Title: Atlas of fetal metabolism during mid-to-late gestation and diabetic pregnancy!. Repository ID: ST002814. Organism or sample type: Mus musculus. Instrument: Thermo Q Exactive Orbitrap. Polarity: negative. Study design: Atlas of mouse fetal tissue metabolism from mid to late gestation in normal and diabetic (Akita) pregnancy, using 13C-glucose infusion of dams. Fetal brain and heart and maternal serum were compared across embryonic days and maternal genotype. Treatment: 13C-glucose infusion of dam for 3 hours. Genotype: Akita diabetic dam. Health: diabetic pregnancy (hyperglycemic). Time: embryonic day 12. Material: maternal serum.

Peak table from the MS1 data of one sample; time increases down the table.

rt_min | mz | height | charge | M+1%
3.47 | 212.009 | 5.3e4 | - | -
3.47 | 203.012 | 4.9e4 | - | -
3.47 | 276.930 | 4.5e4 | - | -
3.47 | 439.055 | 3.9e4 | - | -
3.47 | 212.038 | 3.5e4 | - | -
3.47 | 182.974 | 3.2e4 | - | -
3.47 | 240.084 | 3.1e4 | - | -
3.47 | 257.076 | 2.9e4 | - | -
3.47 | 175.059 | 2.8e4 | - | -
3.47 | 309.097 | 2.0e4 | - | -
3.47 | 263.038 | 1.8e4 | - | -
3.47 | 390.121 | 1.8e4 | - | -
3.52 | 90.017 | 3.2e5 | - | -
3.52 | 132.011 | 3.0e5 | - | -
3.52 | 233.983 | 1.8e5 | - | -
3.52 | 423.088 | 1.7e5 | 1 | 19
3.52 | 446.991 | 1.5e5 | - | -
3.52 | 79.955 | 1.1e5 | - | -
3.52 | 182.897 | 1.1e5 | - | -
3.52 | 385.966 | 1.0e5 | - | -
3.52 | 256.092 | 4.4e4 | - | -
3.52 | 273.975 | 4.1e4 | - | -
3.52 | 132.043 | 3.8e4 | - | -
3.52 | 249.957 | 3.8e4 | - | -
3.52 | 428.111 | 3.8e4 | - | -
3.52 | 200.001 | 3.2e4 | - | -
3.52 | 386.016 | 2.9e4 | - | -
3.52 | 462.966 | 2.8e4 | - | -
3.52 | 489.939 | 2.7e4 | - | -
3.52 | 507.949 | 2.7e4 | - | -
3.52 | 195.032 | 2.6e4 | - | -
3.52 | 114.018 | 2.4e4 | - | -
3.52 | 94.955 | 2.0e4 | - | -
3.52 | 160.006 | 1.8e4 | - | -
3.52 | 164.953 | 1.6e4 | - | -
3.57 | 212.084 | 8.3e4 | - | -
3.57 | 198.953 | 8.1e4 | - | -
3.57 | 341.086 | 7.6e4 | - | -
3.57 | 213.000 | 6.1e4 | - | -
3.57 | 215.066 | 4.0e4 | - | -
3.57 | 191.066 | 2.8e4 | - | -
3.57 | 135.943 | 2.6e4 | - | -
3.57 | 293.134 | 2.4e4 | - | -
3.57 | 400.052 | 2.3e4 | - | -
3.57 | 285.108 | 2.2e4 | - | -
3.57 | 391.080 | 2.0e4 | - | -
3.57 | 87.016 | 2.0e4 | - | -
3.57 | 257.923 | 1.8e4 | - | -
3.57 | 265.082 | 1.6e4 | - | -
3.57 | 185.055 | 1.4e4 | - | -
3.62 | 402.011 | 5.0e5 | 1 | 19
3.62 | 165.054 | 2.8e5 | - | -
3.62 | 177.039 | 1.3e5 | - | -
3.62 | 153.017 | 1.2e5 | - | -
3.62 | 103.048 | 1.1e5 | - | -
3.62 | 182.956 | 8.1e4 | - | -
3.62 | 211.965 | 7.0e4 | - | -
3.62 | 119.049 | 5.8e4 | - | -
3.62 | 221.029 | 4.8e4 | - | -
3.62 | 268.081 | 3.9e4 | - | -
3.62 | 188.055 | 3.5e4 | - | -
3.62 | 315.001 | 3.3e4 | - | -
3.68 | 127.038 | 9.3e4 | - | -
3.68 | 171.076 | 4.9e4 | - | -
3.68 | 244.129 | 4.4e4 | - | -
3.68 | 423.993 | 3.6e4 | - | -
3.68 | 220.935 | 2.7e4 | - | -
3.68 | 121.064 | 2.6e4 | - | -
3.68 | 408.113 | 2.5e4 | - | -
3.68 | 138.986 | 2.1e4 | - | -
3.68 | 86.998 | 2.0e4 | - | -
3.68 | 304.150 | 1.9e4 | - | -
3.73 | 309.006 | 1.1e5 | - | -
3.73 | 182.971 | 8.1e4 | - | -
3.73 | 88.039 | 5.3e4 | - | -
3.73 | 195.022 | 2.1e4 | - | -
3.73 | 401.008 | 2.1e4 | - | -
3.73 | 96.983 | 1.8e4 | - | -
3.79 | 161.007 | 4.0e5 | 1 | 8
3.79 | 174.054 | 3.5e5 | 1 | 20
3.79 | 178.070 | 2.0e5 | - | -
3.79 | 185.012 | 1.5e5 | - | -
3.79 | 110.974 | 1.4e5 | - | -
3.79 | 164.001 | 1.1e5 | - | -
3.79 | 210.984 | 8.7e4 | - | -
3.79 | 400.090 | 6.5e4 | - | -
3.79 | 370.953 | 6.0e4 | - | -
3.79 | 382.023 | 5.3e4 | - | -
3.79 | 300.986 | 4.4e4 | - | -
3.79 | 166.023 | 4.0e4 | - | -
3.79 | 256.154 | 3.7e4 | - | -
3.79 | 120.995 | 3.7e4 | - | -
3.79 | 192.013 | 3.5e4 | - | -
3.79 | 359.038 | 3.4e4 | - | -
3.79 | 345.176 | 2.7e4 | - | -
3.79 | 385.034 | 2.6e4 | - | -
3.79 | 138.999 | 2.0e4 | - | -
3.79 | 185.153 | 1.9e4 | - | -
3.79 | 422.072 | 1.9e4 | - | -
3.79 | 243.133 | 1.6e4 | - | -
3.79 | 213.185 | 1.5e4 | - | -
3.84 | 166.038 | 7.8e4 | - | -
3.84 | 98.023 | 7.3e4 | - | -
3.84 | 345.095 | 5.5e4 | - | -
3.84 | 167.015 | 4.8e4 | - | -
3.84 | 202.071 | 4.7e4 | - | -
3.84 | 253.129 | 3.3e4 | - | -
3.84 | 394.090 | 2.6e4 | - | -
3.84 | 148.006 | 2.6e4 | - | -
3.84 | 306.025 | 2.3e4 | - | -
3.84 | 86.023 | 2.2e4 | - | -
3.84 | 378.009 | 2.1e4 | - | -
3.84 | 169.060 | 2.1e4 | - | -
3.84 | 250.977 | 2.0e4 | - | -
3.84 | 133.059 | 1.9e4 | - | -
3.84 | 900.429 | 1.5e4 | - | -
3.90 | 103.049 | 3.9e5 | - | -
3.90 | 103.011 | 3.8e5 | - | -
3.90 | 103.035 | 2.1e5 | - | -
3.90 | 103.024 | 1.2e5 | - | -
3.90 | 100.002 | 1.2e5 | - | -
3.90 | 72.991 | 8.6e4 | - | -
3.90 | 239.091 | 7.8e4 | - | -
3.90 | 103.044 | 6.9e4 | - | -
3.90 | 187.998 | 6.6e4 | - | -
3.90 | 164.056 | 6.4e4 | - | -
3.90 | 190.016 | 6.1e4 | - | -
3.90 | 385.127 | 5.9e4 | - | -
3.90 | 203.102 | 4.9e4 | - | -
3.90 | 120.011 | 4.8e4 | - | -
3.90 | 313.069 | 4.5e4 | - | -
3.90 | 130.065 | 4.1e4 | - | -
3.90 | 182.929 | 3.7e4 | - | -
3.90 | 353.032 | 2.8e4 | - | -
3.90 | 362.967 | 2.3e4 | - | -
3.90 | 225.086 | 2.0e4 | - | -
3.90 | 147.048 | 2.0e4 | - | -
3.90 | 417.958 | 1.8e4 | - | -
3.95 | 298.104 | 1.0e5 | - | -
3.95 | 339.981 | 9.6e4 | - | -
3.95 | 210.043 | 9.1e4 | - | -
3.95 | 215.072 | 9.1e4 | - | -
3.95 | 165.993 | 6.9e4 | - | -
3.95 | 133.049 | 6.9e4 | - | -
3.95 | 147.043 | 6.8e4 | - | -
3.95 | 377.104 | 5.4e4 | - | -
3.95 | 208.974 | 4.4e4 | - | -
3.95 | 164.091 | 4.1e4 | - | -
3.95 | 386.038 | 4.0e4 | - | -
3.95 | 599.617 | 3.9e4 | - | -
3.95 | 208.060 | 3.4e4 | - | -
3.95 | 216.086 | 2.6e4 | - | -
4.00 | 190.070 | 3.0e5 | 1 | 13
4.00 | 103.065 | 2.9e5 | - | -
4.00 | 103.042 | 2.5e5 | - | -
4.00 | 103.010 | 2.0e5 | - | -
4.00 | 147.064 | 1.4e5 | - | -
4.00 | 88.999 | 1.1e5 | - | -
4.00 | 103.031 | 9.4e4 | - | -
4.00 | 326.123 | 6.1e4 | - | -
4.00 | 183.041 | 4.9e4 | - | -
4.00 | 899.929 | 4.5e4 | - | -
4.00 | 251.102 | 4.1e4 | - | -
4.00 | 235.071 | 3.8e4 | - | -
4.00 | 166.029 | 3.1e4 | - | -
4.00 | 166.045 | 2.7e4 | - | -
4.00 | 137.026 | 2.1e4 | - | -
4.06 | 103.066 | 4.2e5 | - | -
4.06 | 410.085 | 3.2e5 | 1 | 16
4.06 | 103.041 | 2.0e5 | - | -
4.06 | 147.043 | 1.4e5 | - | -
4.06 | 103.045 | 1.0e5 | - | -
4.06 | 371.032 | 9.6e4 | - | -
4.06 | 181.025 | 9.2e4 | - | -
4.06 | 163.038 | 8.5e4 | - | -
4.06 | 203.031 | 6.1e4 | - | -
4.06 | 150.021 | 5.6e4 | - | -
4.06 | 338.035 | 5.6e4 | - | -
4.06 | 233.153 | 5.5e4 | - | -
4.06 | 167.016 | 3.8e4 | - | -
4.06 | 342.090 | 3.8e4 | - | -
4.06 | 181.114 | 3.7e4 | - | -
4.06 | 111.007 | 3.5e4 | - | -
4.06 | 355.014 | 3.4e4 | - | -
4.06 | 179.010 | 3.3e4 | - | -
4.06 | 328.103 | 3.2e4 | - | -
4.06 | 177.075 | 3.0e4 | - | -
4.06 | 311.123 | 2.8e4 | - | -
4.06 | 240.142 | 2.5e4 | - | -
4.06 | 182.977 | 2.5e4 | - | -
4.06 | 332.143 | 2.4e4 | - | -
4.06 | 211.055 | 2.4e4 | - | -
4.11 | 82.952 | 5.0e5 | - | -
4.11 | 200.060 | 2.7e5 | 1 | 17
4.11 | 120.065 | 2.3e5 | - | -
4.11 | 292.139 | 1.4e5 | 1 | 23
4.11 | 272.964 | 1.0e5 | - | -
4.11 | 408.139 | 1.0e5 | - | -
4.11 | 164.047 | 7.8e4 | - | -
4.11 | 296.098 | 6.6e4 | - | -
